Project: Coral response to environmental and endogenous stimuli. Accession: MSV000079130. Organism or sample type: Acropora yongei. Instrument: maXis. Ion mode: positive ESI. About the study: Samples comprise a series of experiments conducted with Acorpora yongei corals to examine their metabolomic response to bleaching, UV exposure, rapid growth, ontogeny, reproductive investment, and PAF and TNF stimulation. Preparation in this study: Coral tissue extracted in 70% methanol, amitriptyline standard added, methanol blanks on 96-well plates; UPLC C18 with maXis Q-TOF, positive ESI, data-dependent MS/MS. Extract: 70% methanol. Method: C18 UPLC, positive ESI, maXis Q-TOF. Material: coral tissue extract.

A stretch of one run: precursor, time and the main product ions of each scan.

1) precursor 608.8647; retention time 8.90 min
m/z:
336.9259 200.9507 226.9514 472.9024 607.2963 404.9099 514.9083 357.2094 378.9202 576.8677 235.1667 449.1853 540.2518 261.9176 269.9301 386.8525 371.8756 581.8591
Abund:
100 33 29 20 20 20 16 16 15 15 15 15 15 14 14 14 14 13

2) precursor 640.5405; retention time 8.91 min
m/z:
297.2042 195.1765 298.2108 177.1613 267.2679 226.9556 638.5342 241.1412 200.9629 243.9430 111.1163 201.9657 285.2641 637.2686 103.0761 174.9497 123.1156 282.9931
Abund:
100 55 34 31 25 22 22 21 19 15 14 14 14 14 12 12 12 12

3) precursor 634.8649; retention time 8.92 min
m/z:
226.9529 158.9660 227.9582 295.2079 314.9245 362.9646 632.9304 294.8694 235.0854 524.8167 619.4843 294.9378 362.2635 362.9209 159.9651 291.1257 200.9545 307.1120
Abund:
100 45 31 21 21 16 16 15 14 14 14 14 14 14 13 13 13 13

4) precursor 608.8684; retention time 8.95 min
m/z:
200.9526 336.9337 158.9689 107.9636 175.1445 202.9539 215.1471 257.1927 215.1062 275.1967 180.9786 339.0311 135.0022 199.1360 320.8748 329.2275 346.3365 241.1887
Abund:
100 25 19 18 18 18 17 17 16 15 15 15 15 15 15 15 14 14

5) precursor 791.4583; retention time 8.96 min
m/z:
788.5562 731.4872 730.4775 789.5597 729.4820 226.9534 189.1623 158.9697 538.7995 736.4654 235.1309 676.8699 598.8397 497.2672 730.5558 141.1590 507.5221 184.0770
Abund:
100 88 74 72 70 63 52 49 48 47 45 45 43 40 40 39 39 36

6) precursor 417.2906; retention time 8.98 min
m/z:
385.2693 386.2721 129.9852 291.1288 415.3047 212.0233 303.1209 388.2811 151.1298 307.2233 150.1246 265.1836 363.2934 387.2806 365.2845 402.3282 173.1379 349.1976
Abund:
100 25 21 15 15 15 15 15 14 14 14 14 12 12 12 11 10 9

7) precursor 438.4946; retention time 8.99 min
m/z:
438.5003 129.9924 175.0337 214.2532 293.1458 186.2178 379.1716 147.1055 260.8812 351.2311 363.2808 373.1581 243.2935 207.0626 270.3124 232.1165 173.8982 194.0880
Abund:
100 5 5 4 4 4 4 4 4 4 4 4 3 3 3 3 3 3

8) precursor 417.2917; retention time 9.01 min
m/z:
385.2698 417.2973 386.2754 363.2880 388.2859 307.2232 150.1259 257.0381 387.2874 139.0109 338.1775 282.3168 383.9998 177.1702 231.0625 363.4192 414.0929 364.2931
Abund:
100 80 40 20 19 17 16 16 16 16 15 14 14 13 13 13 13 9

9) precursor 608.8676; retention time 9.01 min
m/z:
200.9513 265.9651 273.0645 201.9569 144.9315 514.9015 268.9725 362.9261 226.9535 313.1290 158.9722 137.0958 349.2421 297.2180 505.7841 270.9901 549.2714 595.2607
Abund:
100 15 13 12 10 10 10 10 9 9 9 9 9 8 8 8 8 8

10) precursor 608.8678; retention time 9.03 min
m/z:
200.9508 158.9639 226.9481 607.2996 606.2065 250.9077 459.9194 406.2938 252.8755 297.1289 201.9432 534.3833 475.2214 297.1563 227.9557 268.9563 336.9245 538.2640
Abund:
100 22 20 17 17 14 13 13 12 12 12 11 10 10 10 10 10 9

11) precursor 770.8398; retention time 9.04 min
m/z:
226.9521 362.9209 430.9189 768.6007 294.9364 704.4631 184.0733 767.5630 703.4692 186.0739 200.9469 185.0806 424.4843 432.9065 288.9190 305.8818 336.9254 417.2944
Abund:
100 44 35 33 32 31 29 28 26 20 20 19 18 18 16 15 15 15

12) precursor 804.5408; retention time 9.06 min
m/z:
804.5492 745.4756 746.4788 294.9482 361.2757 258.8893 184.0763 463.8935 735.5305 336.9390 420.2885 498.8981 531.8936 596.0923 226.9533 702.8380 310.9254 369.1903
Abund:
100 76 68 21 21 19 18 18 18 17 17 16 16 16 16 16 15 15

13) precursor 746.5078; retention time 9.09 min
m/z:
746.5137 336.9270 404.9203 200.9533 226.9516 473.9042 718.8300 270.9813 337.9403 158.9618 352.9158 379.2769 676.7885 281.1916 430.9013 338.9252 467.2516 503.8846
Abund:
100 50 30 27 12 11 9 9 9 8 8 8 8 8 7 7 7 7

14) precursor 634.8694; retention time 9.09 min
m/z:
226.9516 362.9315 158.9622 129.0572 430.9261 92.0835 363.9436 379.2808 243.9369 200.9461 547.4457 607.4673 280.8947 335.1401 353.1476 359.8888 403.2715 294.9355
Abund:
100 27 25 17 17 16 15 15 14 14 13 13 12 12 12 12 12 10

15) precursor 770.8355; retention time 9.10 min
m/z:
226.9520 184.0722 703.4814 362.9346 430.9124 294.9394 402.3049 125.0020 432.9279 227.9516 347.1410 767.4713 213.0478 265.9657 498.9070 686.0928 363.9297 702.8578
Abund:
100 59 58 49 37 34 23 23 21 19 19 18 17 16 16 15 15 15

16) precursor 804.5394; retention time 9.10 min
m/z:
745.4783 746.4812 747.4877 430.9190 621.4767 184.0706 462.8655 621.8745 540.9019 566.8869 744.9574 352.8956 703.4979 378.9127 217.1017 472.8917 555.3527 265.9690
Abund:
100 57 33 30 18 18 18 16 16 16 16 15 15 14 14 14 13 13

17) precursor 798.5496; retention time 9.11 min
m/z:
184.0727 591.4330 592.4398 185.0807 371.2390 240.1072 505.8567 265.9690 204.0357 431.3394 650.8702 238.0885 592.4927 430.9096 243.9370 419.1918 83.8944 746.4899
Abund:
100 15 13 12 8 8 7 7 7 7 7 7 7 6 6 6 6 6

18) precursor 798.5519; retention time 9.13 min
m/z:
184.0730 745.4807 795.4986 185.0753 592.4262 733.5371 746.4698 226.9555 781.5335 536.3594 764.5671 582.8920 793.4890 200.9491 593.4232 362.9174 379.9400 591.4302
Abund:
100 13 12 11 11 9 9 8 7 7 7 6 6 6 6 6 6 6

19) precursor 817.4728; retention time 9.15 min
m/z:
613.4115 404.9116 477.3633 158.9574 226.9498 555.3478 802.5863 373.1608 619.4587 394.8908 411.1344 447.9167 614.4099 227.9545 405.9254 146.9778 528.8960 760.8419
Abund:
100 60 34 30 30 30 29 28 28 28 28 27 27 26 26 26 26 25

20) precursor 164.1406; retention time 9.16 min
m/z:
135.1034 134.0956 164.1442 136.1162 146.0985 118.9711 122.0888 149.1204 103.0519 133.0945 121.0860 150.1237 147.0985 120.0805 148.1117 138.0905 140.0737 149.0916
Abund:
100 52 11 10 10 10 9 9 9 9 9 9 7 7 7 6 4 4

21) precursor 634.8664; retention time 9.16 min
m/z:
226.9508 158.9676 362.9180 121.1035 201.1774 267.1223 267.2101 331.2328 149.1329 443.2873 160.9716 404.9316 393.2828 332.2405 295.9333 423.2802 495.4441 541.4065
Abund:
100 16 14 14 13 11 11 10 10 10 10 10 10 9 9 9 9 9

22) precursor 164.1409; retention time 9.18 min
m/z:
135.1047 134.0958 148.1082 149.1175 120.0806 106.0656 91.0552 117.0600 147.1130 121.0926 164.1416 118.0655 136.1007 105.0596 104.0483 149.0893 146.0937 150.1262
Abund:
100 82 47 45 29 21 19 19 16 15 14 14 12 12 11 10 10 9

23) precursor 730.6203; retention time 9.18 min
m/z:
393.2966 394.3013 226.9489 352.9373 395.3014 409.2523 516.9367 294.9414 557.9022 692.8671 394.8883 391.2452 404.9035 227.9486 239.9601 414.2719 361.3287 389.3580
Abund:
100 41 18 10 7 7 7 7 6 6 6 6 6 5 5 5 5 5

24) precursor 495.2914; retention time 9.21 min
m/z:
495.2988 158.9641 226.9507 280.1375 179.0639 187.0851 203.0756 151.0955 104.1090 200.9471 240.2702 261.1320 493.4005 493.2988 221.9132 292.1245 375.2561 486.9631
Abund:
100 19 16 5 5 5 5 4 4 4 4 4 3 3 3 3 2 2

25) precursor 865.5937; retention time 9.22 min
m/z:
495.2989 393.2947 496.2992 226.9506 394.2967 497.3116 158.9622 489.9056 811.5064 540.8757 499.4530 200.9514 185.0708 430.8963 456.8302 413.2631 472.8771 655.4107
Abund:
100 68 39 14 12 11 9 9 9 8 8 8 8 8 8 7 7 7

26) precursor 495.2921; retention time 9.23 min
m/z:
226.9543 158.9660 437.3023 224.9323 292.9889 255.1272 371.1581 265.1348 458.1666 359.2653 277.1674 466.2401 310.8369 448.1812 107.9635 289.1658
Abund:
100 81 32 31 29 27 26 23 23 21 19 19 19 17 17 17

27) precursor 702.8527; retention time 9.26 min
m/z:
226.9517 158.9633 362.9248 294.9375 226.9970 498.9870 446.8981 486.2704 646.4553 377.1907 699.6286 90.9773 440.4844 356.2547 227.2790 145.0492 177.0540 464.8756
Abund:
100 34 32 22 21 18 17 16 15 14 14 14 13 13 13 12 12 12

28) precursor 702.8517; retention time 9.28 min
m/z:
226.9493 362.9297 294.9354 598.4218 227.9560 363.9472 200.9583 393.2965 413.2734 430.8514 228.9470 651.9516 295.2762 388.8553 298.9192 568.8986 158.9637 364.9312
Abund:
100 24 19 14 13 13 12 11 11 10 10 10 10 10 10 10 9 9

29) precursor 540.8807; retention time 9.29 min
m/z:
200.9525 265.9622 370.1888 135.0037 268.9441 336.9165 198.9733 202.9539 197.9724 227.9544 401.9335 538.5942 255.1181 132.9682 250.1268 425.2394 197.1136 311.3008
Abund:
100 26 17 17 16 16 16 15 14 13 13 13 12 11 11 11 10 10

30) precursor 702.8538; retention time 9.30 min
m/z:
226.9501 362.9255 158.9664 430.9144 350.1987 442.8845 216.9225 404.0545 142.9522 228.9520 378.9159 375.9306 633.4454 591.5425 295.8541 224.7863 337.1025 384.9403
Abund:
100 59 22 15 11 11 11 11 10 10 10 10 9 9 9 8 8 8

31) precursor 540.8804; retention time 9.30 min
m/z:
200.9513 539.3294 197.9749 294.8554 473.3317 133.9843 172.0921 314.1829 242.9274 277.1809 310.9249 265.9587 472.2542 226.9577 158.9622 279.1325 366.9790 317.0573
Abund:
100 21 21 19 17 16 16 15 14 13 13 13 12 11 10 9 9 6

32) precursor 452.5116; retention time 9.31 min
m/z:
452.5157 139.1095 303.1486 371.1693 200.9429 240.0574 256.2985 385.2176 413.2672 391.2563
Abund:
100 17 16 14 13 13 11 10 10 8

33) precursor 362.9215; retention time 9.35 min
m/z:
158.9626 205.1588 307.1570 226.9907 90.9762 240.0543 333.2441 131.0838 159.9624 133.0690 225.1086 160.9658 303.1486 177.1305 104.9697 307.2198 347.1552 173.1301
Abund:
100 75 48 46 43 40 40 35 33 32 32 31 31 30 27 27 27 25

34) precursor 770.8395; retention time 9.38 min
m/z:
226.9504 430.9154 362.9297 393.2981 158.9622 184.0732 634.8903 294.9414 383.2632 431.9091 446.8932 363.9414 430.4256 185.0952 768.6012 444.9181 345.1706 456.3158
Abund:
100 57 52 38 34 33 19 18 18 18 17 17 16 16 16 15 15 15

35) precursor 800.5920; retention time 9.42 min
m/z:
800.6024 226.9525 184.0729 294.9377 158.9624 200.9516 132.1044 598.8696 530.8574 719.4325 463.1135 634.8593 216.9190 662.5381 467.5415 795.4985 472.9123 421.8890
Abund:
100 13 8 7 6 5 5 5 5 5 5 5 4 4 4 4 4 4

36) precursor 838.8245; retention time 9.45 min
m/z:
430.9093 226.9507 362.9241 294.9364 498.8903 566.8996 336.9265 451.2500 242.9213 446.8977 230.9931 782.5287 174.9364 228.9650 431.9173 320.8676 647.5633 380.9371
Abund:
100 88 62 39 39 26 24 21 18 18 17 17 17 16 16 16 16 16

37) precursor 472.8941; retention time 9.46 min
m/z:
200.9514 158.9649 232.2349 336.9225 471.3279 329.2311 226.9550 430.9091 378.9239 433.1552 123.0383 217.1102 458.3887 405.1556 252.8914 268.9400 270.9838 426.8207
Abund:
100 28 19 17 16 16 15 15 14 14 13 13 13 12 11 11 11 11

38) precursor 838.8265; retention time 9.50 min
m/z:
430.9128 226.9510 362.9267 498.9035 466.5413 158.9665 467.5526 431.9096 294.9339 90.9735 566.8910 779.4723 129.9835 227.9545 570.8798 585.3688 433.9345 518.8340
Abund:
100 81 59 45 34 33 30 26 22 20 19 19 18 18 18 18 17 17

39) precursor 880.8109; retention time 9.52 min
m/z:
184.0722 226.9480 472.9046 200.9656 269.0511 608.8771 158.9596 469.9147 831.5834 447.9121 404.9071 634.8691 336.9321 378.9084 540.8987 624.8373 878.5535 609.8381
Abund:
100 72 26 24 20 20 19 18 18 17 16 16 15 14 13 13 13 13

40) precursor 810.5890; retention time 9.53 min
m/z:
184.0731 226.9533 792.5776 200.9507 793.5895 472.8896 336.9255 158.9648 401.9293 794.5914 807.5660 185.0766 394.1473 702.8848 421.9052 650.8491 400.9126 478.8424
Abund:
100 30 29 26 23 23 22 22 22 18 15 14 14 14 14 12 12 12

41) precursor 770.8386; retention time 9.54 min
m/z:
226.9515 362.9258 430.9135 289.1389 184.0703 431.9203 296.8888 498.2574 498.8484 404.9070 294.9337 434.2366 142.0850 345.2704 363.9305 158.9672 692.8325 498.9001
Abund:
100 51 41 15 15 15 14 14 14 13 13 13 13 12 12 12 12 11

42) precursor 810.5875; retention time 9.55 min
m/z:
184.0717 404.9125 472.9051 792.5839 226.9520 793.5868 265.9672 336.9300 666.9038 582.8745 146.9848 405.9208 430.9021 540.9174 442.2857 200.9598 185.0798 466.5262
Abund:
100 43 32 30 28 24 20 20 20 20 18 18 18 17 16 16 15 15

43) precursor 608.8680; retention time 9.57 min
m/z:
200.9542 226.9500 336.9305 237.1093 268.9365 605.4271 109.0996 243.9394 201.9597 202.9548 266.0364 404.8987 198.9561 509.4651 294.9388 523.4443 242.9396 380.9444
Abund:
100 20 18 18 16 11 11 10 9 9 9 9 8 8 8 8 7 7

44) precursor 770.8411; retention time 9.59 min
m/z:
226.9497 362.9243 430.9114 184.0685 566.8912 567.8865 457.3912 348.9888 445.3289 466.2311 294.9712 447.3344 499.0032 227.9539 414.2625 394.9094 163.1189 280.8971
Abund:
100 50 30 18 16 12 11 11 11 10 10 10 10 10 10 10 9 9

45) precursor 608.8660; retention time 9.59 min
m/z:
200.9520 336.9227 226.9513 265.9572 377.2243 606.3819 197.0712 271.0585 607.3330 135.0481 472.1411 90.9770 134.9973 456.9700 544.8766 382.8342 207.1024 267.9646
Abund:
100 24 22 10 10 10 9 9 9 9 8 8 8 8 7 7 7 7

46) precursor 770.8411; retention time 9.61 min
m/z:
226.9506 362.9256 184.0747 430.9143 158.9638 294.9380 363.9382 336.9123 498.8877 364.9360 566.8940 125.0017 184.1027 318.1885 542.8443 353.1879 634.8627 242.9210
Abund:
100 76 36 30 18 18 13 11 11 10 10 8 7 6 6 6 6 6

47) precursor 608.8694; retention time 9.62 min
m/z:
200.9505 336.9255 226.9507 378.9148 207.9110 270.9795 158.9621 386.2727 129.9863 606.2795 202.9919 387.2864 202.9564 227.9540 540.3387 375.3215 439.1854 446.9013
Abund:
100 45 22 13 12 12 11 11 10 10 10 10 9 9 9 9 9 9

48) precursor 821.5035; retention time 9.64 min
m/z:
404.9222 226.9541 668.8486 197.9779 268.9434 158.9617 304.2275 612.4015 454.3118 242.9170 294.9377 270.9904 819.6459 336.9293 469.9049 647.8977 763.4977 200.9511
Abund:
100 86 55 51 49 48 48 46 45 44 44 43 43 42 42 41 41 40

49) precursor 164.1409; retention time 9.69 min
m/z:
135.1030 164.1419 134.0946 148.1119 149.1179 136.1098 120.0817 107.0761 122.0995 119.9627 121.0846 119.0729 162.1241 118.0739 150.1209 108.0793
Abund:
100 58 54 38 34 17 16 10 10 10 9 8 7 6 5 4

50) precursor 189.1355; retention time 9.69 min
m/z:
134.0959 149.1186 160.1083 150.1331 148.1115 128.0640 135.0988 173.0854 172.1180 163.9843 135.0783 118.9686 147.0957 158.0801 120.0848 121.1032 173.1064 157.0808
Abund:
100 33 20 15 13 12 12 12 11 11 10 10 10 10 9 9 9 9

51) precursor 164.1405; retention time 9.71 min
m/z:
134.0975 135.1034 121.0901 149.1177 136.1058 164.1401 120.0820 148.1109 121.0748 122.0952 146.0958 150.1225 92.0776 106.0613 107.0782 116.0606 135.1501 120.1023
Abund:
100 87 20 19 19 14 14 14 11 11 10 10 9 9 9 9 8 8

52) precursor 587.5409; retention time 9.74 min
m/z:
587.5457 336.9190 227.9695 226.9545 472.8942 386.1757 285.2339 469.9181 585.4655 404.9159 362.9229 257.9295 585.3207 251.1288 421.9138 485.3535 585.2099 158.9643
Abund:
100 28 23 19 19 19 17 15 15 15 14 14 14 14 13 13 13 13

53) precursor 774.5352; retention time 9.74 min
m/z:
226.9515 774.5403 771.4954 430.9159 158.9611 294.9374 447.7609 362.9275 641.3698 336.9299 437.2075 135.0115 363.9449 363.8714 431.9304 216.9316 559.4919 422.9159
Abund:
100 54 39 36 31 30 25 21 20 20 20 19 19 19 17 17 17 17

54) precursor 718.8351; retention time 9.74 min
m/z:
226.9512 158.9639 200.9505 362.9317 378.9089 447.8994 336.9343 201.0448 469.9698 446.8999 200.9122 294.9392 557.8268 174.9550 227.9498 530.8704 243.9415 464.8584
Abund:
100 34 28 23 23 23 22 22 21 21 20 18 18 16 16 16 16 15

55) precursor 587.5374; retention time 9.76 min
m/z:
226.9539 336.9275 472.8908 363.9283 404.9193 585.2981 379.9165 158.9650 472.9211 243.9399 380.9607 434.9010 431.3804 285.2350 362.9156 455.8785 390.9695 379.2147
Abund:
100 70 64 63 60 55 47 45 45 44 42 40 38 36 36 36 35 33

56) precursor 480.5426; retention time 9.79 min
m/z:
279.0930 270.3128 140.9702 377.2989 478.3857 121.0619 440.3090 257.0354 367.2083 223.0920 230.9298 348.2021 295.1054 477.3155 425.2478 477.1111 473.8218 295.1293
Abund:
100 82 81 78 74 72 70 69 69 66 66 66 65 58 55 55 54 53

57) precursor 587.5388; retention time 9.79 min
m/z:
587.5458 226.9542 336.9310 404.9227 462.8953 403.4073 469.9483 474.8924 294.9447 420.8802 90.9830 363.9511 585.8842 265.9624 333.9425 406.0337 585.5326 216.9316
Abund:
100 25 23 20 19 17 16 15 15 14 14 14 14 13 13 13 13 13

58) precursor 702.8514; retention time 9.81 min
m/z:
226.9516 362.9259 294.9370 430.9195 158.9659 197.9754 636.2750 343.9191 540.9095 200.9518 368.8771 634.8351 279.9883 228.9515 498.9029 700.4927 366.9037 573.8580
Abund:
100 46 23 16 13 10 7 7 7 6 6 6 6 6 5 5 5 5

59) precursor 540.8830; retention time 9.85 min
m/z:
200.9504 226.9538 201.9601 497.3033 217.0781 158.9619 251.1255 289.1833 282.2771 499.2936 201.1661 227.9544 243.9403 253.1353 129.9862 186.9112 265.9614 135.0022
Abund:
100 18 12 12 12 11 11 10 9 9 9 9 9 9 9 8 8 8

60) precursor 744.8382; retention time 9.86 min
m/z:
472.9043 540.8967 404.9175 226.9525 158.9613 362.9286 430.9238 480.5382 336.9281 228.9573 235.1312 498.8855 326.9027 375.2836 268.9585 634.4583 643.4175 566.8925
Abund:
100 51 48 38 30 29 26 25 22 21 20 19 19 19 19 19 18 18

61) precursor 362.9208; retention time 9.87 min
m/z:
158.9642 90.9786 248.1191 226.9520 229.1032 361.1802 240.0510 180.1493 230.0557 161.9747 158.9963 179.0612 189.1239 361.2672 228.0411 243.0574 160.9656 179.9891
Abund:
100 54 34 33 30 29 29 27 26 25 23 22 22 21 19 18 12 8

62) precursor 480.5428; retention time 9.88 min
m/z:
320.8661 217.0483 477.7492 354.1684 235.1338 228.2605 309.0990 307.2265 256.2983 216.9164 441.3860 219.0908 210.1870 344.2281 352.9597 278.1755 271.3275 422.2603
Abund:
100 54 46 44 44 43 43 38 37 36 36 32 32 32 31 30 29 29

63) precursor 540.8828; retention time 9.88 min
m/z:
200.9518 201.9540 317.8974 297.1080 226.9875 203.0074 264.8626 266.9786 159.9623 441.2564 158.9603 197.9835 307.1532 226.9511 135.0020 202.9521 206.8964 315.1322
Abund:
100 14 13 13 12 11 11 10 10 10 9 9 9 9 9 9 9 9

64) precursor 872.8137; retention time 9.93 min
m/z:
226.9510 362.9324 430.9024 498.8889 530.8527 158.9619 336.9317 634.8483 516.8985 200.9519 394.8815 430.8377 566.8931 227.1281 379.9282 430.9302 462.8937 408.2971
Abund:
100 43 35 34 30 29 27 23 21 20 20 20 20 19 19 18 18 18

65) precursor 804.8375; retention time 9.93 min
m/z:
226.9528 430.9175 121.1031 634.8173 485.3562 294.9333 433.2493 134.9995 724.7513 200.9482 770.8462 184.0743 465.2130 599.8910 803.2659 87.9708 196.0750 242.9282
Abund:
100 43 23 22 22 20 20 20 20 19 18 18 17 17 17 16 16 16

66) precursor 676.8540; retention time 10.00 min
m/z:
336.9251 404.9207 200.9518 226.9526 472.9051 430.9030 270.9839 447.8921 405.9155 474.9486 403.0395 265.9701 333.9423 515.8645 650.7732 401.9386 538.8326 456.8371
Abund:
100 66 59 44 18 18 18 17 16 15 15 14 14 14 13 13 13 13

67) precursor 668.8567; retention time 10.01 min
m/z:
226.9511 430.9148 362.9303 566.8814 532.9771 466.8427 603.4662 227.9562 158.9662 178.9710 605.4380 665.4949 326.8991 443.9452 150.1261 517.9005 567.0062 598.3779
Abund:
100 43 34 21 20 16 16 15 15 15 14 14 14 13 13 12 12 12

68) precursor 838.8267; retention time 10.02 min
m/z:
430.9152 362.9266 226.9509 294.9380 431.9137 498.9014 566.8865 393.2827 363.9295 503.3036 453.3705 499.8984 412.8429 571.9166 469.9265 634.8879 270.9740 660.7822
Abund:
100 84 51 32 31 28 25 17 12 11 10 10 10 9 8 8 8 8

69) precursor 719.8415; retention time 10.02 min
m/z:
226.9523 158.9662 200.9513 242.9245 311.9306 310.9252 243.9439 239.9590 336.9148 360.2246 362.9487 308.9981 227.9525 244.9293 446.9020 430.9216 304.9777 717.4481
Abund:
100 43 33 32 30 24 23 21 21 21 20 20 19 19 19 18 17 17

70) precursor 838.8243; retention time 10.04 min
m/z:
430.9125 362.9271 226.9538 498.8998 566.8906 294.9365 432.9234 307.0630 184.0759 393.3298 451.2119 763.6269 228.0444 301.0250 265.9556 469.3311 567.8734 158.9608
Abund:
100 61 54 41 22 22 13 10 9 9 9 8 8 8 8 8 8 7

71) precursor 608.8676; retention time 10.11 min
m/z:
200.9518 226.9485 158.9612 336.9296 108.0318 270.9791 179.9813 337.9215 395.1632 197.9722 404.9092 135.0021 265.9577 573.8740 268.9430 268.9987 129.9856 184.0650
Abund:
100 48 30 27 14 14 12 12 12 12 12 10 10 10 9 9 9 9

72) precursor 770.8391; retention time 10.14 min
m/z:
226.9507 362.9249 430.9178 294.9338 498.8941 363.9265 634.8574 566.8925 432.9267 227.9536 767.4700 300.9420 232.8922 556.8910 229.1275 432.9768 265.9652 378.8887
Abund:
100 88 70 24 16 15 13 12 12 11 11 11 11 11 10 10 10 10

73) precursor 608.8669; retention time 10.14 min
m/z:
200.9520 226.9506 336.9240 158.9614 606.3861 206.1158 135.0085 296.9882 310.9389 137.0539 201.9513 514.8790 328.9276 194.9151 132.9841 367.8907 336.1714 239.2379
Abund:
100 51 27 25 18 18 16 16 15 15 15 14 14 14 13 13 13 12

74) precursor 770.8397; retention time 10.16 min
m/z:
226.9521 362.9271 430.9124 498.9037 294.9391 158.9628 431.9229 566.8931 200.9516 731.5039 500.9759 268.9598 318.0507 265.9591 375.1988 412.8390 702.3525 216.8934
Abund:
100 79 28 23 18 17 10 10 9 8 7 7 7 7 7 7 7 7
